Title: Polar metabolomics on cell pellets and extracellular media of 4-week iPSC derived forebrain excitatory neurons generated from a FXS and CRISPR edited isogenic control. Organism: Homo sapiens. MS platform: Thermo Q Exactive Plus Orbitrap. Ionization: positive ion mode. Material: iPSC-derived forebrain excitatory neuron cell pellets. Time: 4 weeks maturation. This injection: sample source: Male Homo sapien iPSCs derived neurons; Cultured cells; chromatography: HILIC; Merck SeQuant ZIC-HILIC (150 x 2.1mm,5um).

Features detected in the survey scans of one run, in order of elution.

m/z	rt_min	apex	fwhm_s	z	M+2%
162.076	2.76	5.2e4	27	-	-
104.037	2.76	4.4e4	17	-	-
376.306	2.76	4.3e4	14	-	-
532.440	2.76	4.3e4	20	-	-
138.092	2.78	4.4e5	22	1	-
260.072	2.78	1.5e5	74	-	-
110.060	2.78	1.4e5	107	-	-
340.152	2.78	7.0e4	19	-	-
286.958	2.78	6.0e4	36	-	-
223.169	2.78	5.5e4	29	-	-
167.107	2.78	3.4e4	11	-	-
332.331	2.81	4.3e5	24	1	-
360.128	2.81	3.5e5	24	1	-
105.111	2.81	2.1e5	79	-	-
133.076	2.81	7.5e4	29	-	-
236.165	2.81	5.8e4	23	-	-
204.088	2.81	4.6e4	20	-	-
180.077	2.81	4.0e4	11	-	-
224.165	2.83	5.5e4	19	-	-
436.342	2.83	4.9e4	14	-	-
125.060	2.83	4.7e4	14	-	-
168.123	2.86	2.3e5	20	-	-
242.284	2.86	1.5e5	30	-	-
215.158	2.86	5.0e4	13	-	-
680.480	2.88	6.7e4	22	-	-
265.155	2.88	5.0e4	17	-	-
214.180	2.88	4.2e4	11	-	-
708.512	2.90	1.2e5	54	1	-
850.784	2.90	4.0e4	14	-	-
133.101	2.90	3.7e4	20	-	-
152.100	2.93	6.3e4	24	-	-
343.307	2.93	5.5e4	74	-	-
200.238	2.93	5.4e4	37	-	-
239.128	2.93	4.3e4	13	-	-
298.097	2.95	3.5e5	24	-	-
225.112	2.95	1.6e5	22	-	-
172.170	2.95	7.1e4	126	-	-
183.113	2.95	5.8e4	23	-	-
221.017	2.95	5.7e4	10	-	-
158.173	2.98	6.4e4	26	-	-
195.138	2.98	3.7e4	9	-	-
144.066	3.00	1.7e5	158	-	-
126.078	3.00	1.3e5	36	-	-
151.087	3.00	1.3e5	120	-	-
190.050	3.02	8.3e4	79	-	-
304.300	3.02	6.5e4	26	-	-
208.170	3.02	5.9e4	32	-	-
266.080	3.02	5.2e4	27	-	-
124.051	3.02	4.9e4	13	-	-
87.056	3.05	2.6e5	191	-	-
149.071	3.05	1.7e5	189	-	-
311.269	3.05	4.4e4	16	-	-
163.087	3.05	4.3e4	19	-	-
192.139	3.05	4.0e4	10	-	-
200.201	3.05	3.7e4	10	-	-
228.124	3.07	5.7e4	30	-	-
261.110	3.07	4.6e4	33	-	-
106.066	3.07	4.5e4	16	-	-
176.082	3.07	3.8e4	11	-	-
157.170	3.09	5.5e5	32	-	-
178.109	3.09	1.2e5	63	-	-
144.077	3.09	1.1e5	93	-	-
208.154	3.09	1.1e5	21	-	-
150.066	3.09	9.9e4	113	-	-
355.063	3.09	7.9e4	14	-	-
124.040	3.09	7.5e4	131	-	-
220.108	3.09	5.2e4	17	-	-
182.118	3.09	4.7e4	30	-	-
664.457	3.09	4.5e4	16	-	-
212.165	3.09	4.5e4	27	-	-
119.061	3.09	4.3e4	9	-	-
81.026	3.12	6.7e4	13	-	-
85.040	3.14	1.2e5	73	-	-
531.408	3.14	6.1e4	24	-	-
180.077	3.14	4.4e4	10	-	-
290.269	3.14	4.0e4	13	-	-
80.021	3.17	2.0e5	17	-	-
133.080	3.17	5.6e4	40	-	-
369.428	3.17	5.3e4	32	-	-
150.077	3.17	5.3e4	23	-	-
162.076	3.17	4.8e4	7	-	-
85.029	3.19	2.4e5	9	-	-
155.154	3.19	1.6e5	85	-	-
89.071	3.19	1.5e5	64	-	-
234.185	3.19	6.0e4	129	-	-
192.113	3.19	5.5e4	10	-	-
286.311	3.19	5.5e4	20	-	-
136.112	3.19	5.3e4	20	-	-
110.097	3.19	5.3e4	30	-	-
209.154	3.19	4.5e4	10	-	-
152.093	3.19	4.1e4	14	-	-
140.082	3.21	7.0e5	233	-	-
102.092	3.21	6.9e5	123	-	-
170.118	3.21	2.1e5	57	-	-
185.092	3.21	1.2e5	66	-	-
141.077	3.21	1.2e5	120	-	-
161.082	3.21	1.2e5	96	-	-
108.081	3.21	9.6e4	52	-	-
111.067	3.21	8.4e4	42	-	-
163.133	3.21	7.3e4	132	-	-
